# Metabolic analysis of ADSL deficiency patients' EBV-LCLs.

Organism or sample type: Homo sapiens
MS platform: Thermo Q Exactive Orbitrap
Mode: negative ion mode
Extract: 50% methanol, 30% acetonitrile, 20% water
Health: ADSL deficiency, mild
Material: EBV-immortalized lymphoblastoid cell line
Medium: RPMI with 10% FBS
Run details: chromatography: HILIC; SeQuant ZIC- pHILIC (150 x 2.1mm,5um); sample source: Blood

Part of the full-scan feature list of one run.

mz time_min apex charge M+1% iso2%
231.051 11.35 5.0e4 - - -
95.980 11.37 6.4e5 - - -
96.978 11.37 4.3e5 - - -
166.015 11.37 2.0e5 - - -
181.072 11.37 7.3e4 - - -
247.082 11.37 5.6e4 - - -
129.039 11.37 5.2e4 - - -
251.149 11.37 5.0e4 - - -
125.900 11.39 2.8e5 - - -
83.036 11.39 8.1e4 - - -
211.098 11.39 5.2e4 - - -
171.006 11.41 3.5e5 - - -
229.083 11.41 1.1e5 - - -
222.765 11.41 8.5e4 - - -
155.947 11.41 7.4e4 - - -
198.023 11.41 4.8e4 - - -
116.929 11.43 6.2e5 - - -
188.939 11.43 2.0e5 - - -
140.919 11.43 1.4e5 - - -
146.966 11.43 1.2e5 - - -
176.817 11.43 1.1e5 - - -
114.902 11.43 6.8e4 - - -
310.903 11.43 6.6e4 - - -
134.865 11.43 5.3e4 - - -
137.001 11.43 5.1e4 - - -
174.955 11.45 3.5e5 - - -
274.105 11.45 2.3e5 - - -
142.917 11.45 1.5e5 - - -
140.978 11.45 9.1e4 - - -
94.984 11.45 9.0e4 - - -
253.050 11.45 7.0e4 - - -
268.925 11.45 6.3e4 - - -
171.078 11.45 4.8e4 - - -
170.090 11.45 4.8e4 - - -
334.897 11.48 1.2e5 - - -
252.884 11.48 1.1e5 - - -
234.922 11.48 6.0e4 - - -
157.014 11.48 4.9e4 - - -
233.078 11.48 4.9e4 - - -
73.030 11.50 5.6e5 - - -
193.035 11.50 4.3e5 1 8 -
103.004 11.50 2.8e5 - - -
178.815 11.50 1.8e5 - - -
132.868 11.50 9.7e4 - - -
94.978 11.50 8.6e4 - - -
313.932 11.50 8.1e4 - - -
180.067 11.50 7.8e4 - - -
224.763 11.50 7.5e4 - - -
94.990 11.50 6.7e4 - - -
260.129 11.50 5.8e4 - - -
139.040 11.50 5.5e4 - - -
394.851 11.50 5.0e4 - - -
162.960 11.52 4.7e5 - - -
228.932 11.52 4.0e5 - - -
487.101 11.52 1.8e5 - - -
345.011 11.52 1.1e5 - - -
206.950 11.52 1.0e5 - - -
180.813 11.52 7.8e4 - - -
350.041 11.52 7.0e4 - - -
312.915 11.52 5.8e4 - - -
366.993 11.52 5.5e4 - - -
219.208 11.52 5.4e4 - - -
298.047 11.52 4.9e4 - - -
94.993 11.54 1.2e5 - - -
400.869 11.54 7.2e4 - - -
169.051 11.54 6.0e4 - - -
85.013 11.54 5.5e4 - - -
272.922 11.54 5.0e4 - - -
239.017 11.54 5.0e4 - - -
259.023 11.56 1.6e5 - - -
205.072 11.56 7.3e4 - - -
171.041 11.56 6.9e4 - - -
258.039 11.56 6.8e4 - - -
160.949 11.56 5.3e4 - - -
558.065 11.58 3.7e5 1 18 -
203.067 11.58 7.9e4 - - -
74.994 11.58 7.2e4 - - -
109.030 11.58 6.1e4 - - -
197.082 11.58 5.9e4 - - -
219.088 11.58 4.9e4 - - -
140.966 11.58 4.8e4 - - -
429.059 11.60 2.5e5 - - -
179.047 11.60 2.2e5 - - -
183.077 11.60 6.9e4 - - -
179.029 11.60 6.5e4 - - -
214.071 11.60 6.1e4 - - -
155.035 11.60 5.5e4 - - -
263.039 11.62 2.3e5 - - -
141.019 11.62 1.3e5 - - -
346.995 11.62 8.0e4 - - -
285.021 11.62 7.7e4 - - -
149.046 11.62 7.0e4 - - -
97.030 11.62 6.9e4 - - -
284.099 11.62 6.4e4 - - -
114.936 11.62 5.9e4 - - -
87.020 11.62 5.7e4 - - -
299.015 11.62 5.1e4 - - -
258.982 11.64 5.2e5 - - -
201.038 11.64 4.4e5 - - -
168.991 11.64 3.9e5 - - -
